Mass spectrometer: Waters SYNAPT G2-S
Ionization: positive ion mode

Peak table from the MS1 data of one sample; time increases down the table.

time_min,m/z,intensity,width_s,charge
13.36,454.831,8.4e2,25,-
13.36,120.081,3.1e2,61,-
13.49,184.885,3.9e3,12,-
13.49,122.965,2.7e3,12,-
13.49,108.962,2.6e3,16,-
13.49,241.883,2.1e3,16,-
13.49,156.890,1.8e3,12,-
13.49,136.931,1.5e3,20,-
13.49,133.064,1.2e3,21,-
13.49,197.917,1.1e3,12,-
13.49,154.967,9.7e2,16,-
13.49,113.941,9.5e2,36,-
13.49,109.961,5.3e2,20,-
13.49,149.953,4.1e2,31,-
13.57,131.931,2.3e3,13,-
13.57,115.979,6.7e2,28,-
13.57,105.963,5.1e2,23,-
13.57,102.014,4.2e2,60,-
13.57,110.961,4.1e2,44,-
13.63,193.930,5.2e2,60,-
13.63,132.955,4.5e2,23,-
13.63,258.864,4.4e2,36,-
13.63,202.895,4.2e2,24,-
13.71,111.969,1.2e3,28,-
13.71,186.956,7.1e2,32,-
13.71,160.966,5.9e2,47,-
13.71,139.964,5.3e2,47,-
13.71,138.960,4.9e2,20,-
13.71,173.870,3.5e2,24,-
13.71,140.971,3.4e2,41,-
13.71,104.959,2.6e2,24,-
13.76,167.918,2.3e3,60,-
13.76,172.977,1.8e3,43,-
13.76,303.884,1.6e3,32,-
13.76,201.887,1.5e3,36,-
13.76,307.860,1.2e3,44,-
13.76,135.993,9.8e2,36,-
13.76,392.814,9.7e2,32,1
13.76,172.862,9.0e2,39,-
13.76,217.860,7.9e2,31,-
13.76,219.898,6.7e2,32,-
13.76,201.956,6.5e2,36,-
13.76,343.814,4.9e2,31,-
13.76,112.978,3.8e2,31,-
13.76,214.385,3.6e2,36,-
13.76,211.932,2.9e2,24,-
13.76,263.889,2.9e2,51,-
13.76,174.876,2.7e2,34,-
13.76,261.906,2.2e2,39,-
13.76,216.872,2.0e2,20,-
13.82,117.935,4.2e3,39,1
13.82,158.962,3.9e3,36,-
13.82,112.956,3.8e3,44,-
13.82,142.967,3.3e3,39,-
13.82,262.857,3.0e3,39,-
13.82,131.951,2.1e3,39,-
13.82,247.892,1.7e3,36,-
13.82,101.940,1.7e3,36,-
13.82,181.933,1.4e3,63,-
13.82,275.888,1.4e3,47,-
13.82,124.956,1.3e3,43,-
13.82,145.930,1.3e3,43,-
13.82,453.782,8.6e2,20,-
13.82,246.862,7.8e2,28,-
13.82,322.890,7.8e2,39,-
13.82,279.864,7.7e2,39,1
13.82,114.963,5.7e2,28,-
13.82,222.959,5.6e2,20,-
13.82,172.409,4.9e2,28,-
13.82,136.463,4.9e2,24,-
13.82,155.962,4.7e2,59,-
13.82,196.410,4.6e2,24,-
13.82,115.940,3.3e2,51,-
13.82,156.968,3.1e2,15,-
13.82,157.962,2.7e2,28,-
13.82,187.406,2.7e2,39,-
13.82,259.894,2.7e2,39,-
13.82,226.394,2.6e2,15,-
13.82,192.934,2.4e2,55,-
13.82,265.864,2.4e2,24,-
13.82,211.895,2.4e2,31,-
13.82,183.922,2.4e2,47,-
13.90,159.957,4.1e3,52,-
13.90,218.928,3.7e3,60,-
13.90,130.967,2.9e3,44,1
13.90,114.972,2.5e3,51,-
13.90,192.923,2.0e3,47,-
13.90,191.941,1.9e3,51,-
13.90,196.912,1.2e3,60,-
13.90,218.867,1.1e3,32,-
13.90,411.757,1.0e3,31,1
13.90,234.862,1.0e3,34,-
13.90,173.983,6.9e2,43,-
13.90,260.862,6.8e2,28,-
13.90,100.932,5.7e2,55,-
13.90,361.818,4.8e2,23,-
13.90,185.894,4.1e2,28,-
13.90,231.912,3.6e2,47,-
13.90,231.889,3.5e2,47,-
13.90,266.915,3.1e2,23,-
13.90,178.909,2.8e2,39,-
13.90,197.899,2.8e2,20,-
13.90,467.812,2.7e2,20,-
13.90,471.789,2.6e2,20,-
13.90,138.984,2.5e2,43,-
13.90,296.903,2.5e2,21,-
13.90,274.889,2.2e2,51,-
13.90,203.903,2.0e2,23,-
13.90,224.950,1.6e2,44,-
13.96,208.944,2.2e3,43,-
13.96,276.884,1.3e3,44,-
13.96,367.827,6.8e2,28,-
13.96,453.786,6.5e2,39,-
13.96,177.967,5.9e2,39,-
13.96,131.962,5.9e2,34,-
13.96,183.958,5.1e2,36,-
13.96,124.977,4.8e2,28,-
13.96,188.938,4.4e2,51,-
13.96,127.971,4.1e2,28,-
13.96,385.837,3.6e2,28,-
13.96,158.004,2.5e2,34,-
13.96,289.914,2.5e2,24,-
13.96,335.861,2.5e2,51,-
13.96,409.759,2.2e2,20,-
13.96,313.884,2.1e2,50,-
14.03,250.900,1.2e3,75,-
14.03,193.917,8.6e2,39,-
14.03,293.854,4.0e2,41,-
14.03,233.877,3.9e2,47,-
14.03,181.415,3.5e2,44,-
14.03,142.931,3.0e2,44,-
14.03,408.786,2.5e2,31,-
14.03,324.838,2.1e2,16,-
14.03,218.913,2.0e2,36,-
14.03,543.694,1.6e2,31,-
14.03,229.883,1.6e2,28,-
14.09,150.915,5.2e2,55,-
14.09,343.808,4.8e2,44,-
14.09,234.942,4.4e2,28,-
14.09,227.885,3.4e2,34,-
14.09,396.788,2.8e2,55,-
14.09,134.962,2.2e2,28,-
14.09,201.928,2.1e2,47,-
14.09,226.965,1.7e2,50,-
14.17,166.960,3.8e2,28,-
14.17,221.912,3.0e2,43,-
14.17,153.920,2.6e2,20,-
14.17,129.956,2.4e2,34,-
14.17,135.946,2.3e2,44,-
14.17,131.930,1.8e2,24,-
14.17,263.873,1.2e2,28,-
14.23,255.945,3.6e2,63,-
14.23,246.895,3.4e2,47,-
14.23,116.927,3.0e2,36,-
14.23,445.805,1.8e2,36,-
14.28,129.982,3.3e2,40,-
14.28,317.852,2.1e2,50,-
14.28,281.851,1.9e2,52,-
14.28,246.860,1.7e2,44,-
14.36,219.930,4.0e2,40,-
14.36,238.930,3.1e2,40,-
14.36,194.938,3.0e2,51,-
14.42,210.932,3.6e2,40,-
14.42,183.925,2.8e2,28,-
14.42,191.926,2.7e2,28,-
14.42,174.128,2.1e2,31,-
14.42,270.901,1.8e2,44,-
14.42,202.896,1.3e2,28,-
14.42,460.801,1.0e2,24,-
14.49,191.934,4.8e2,19,-
14.49,153.912,4.6e2,62,-
14.49,251.907,2.9e2,34,-
14.49,304.800,2.5e2,52,-
14.49,178.907,2.0e2,28,-
14.55,303.880,3.1e2,24,-
14.55,192.939,2.1e2,32,-
14.63,193.948,2.2e2,19,-
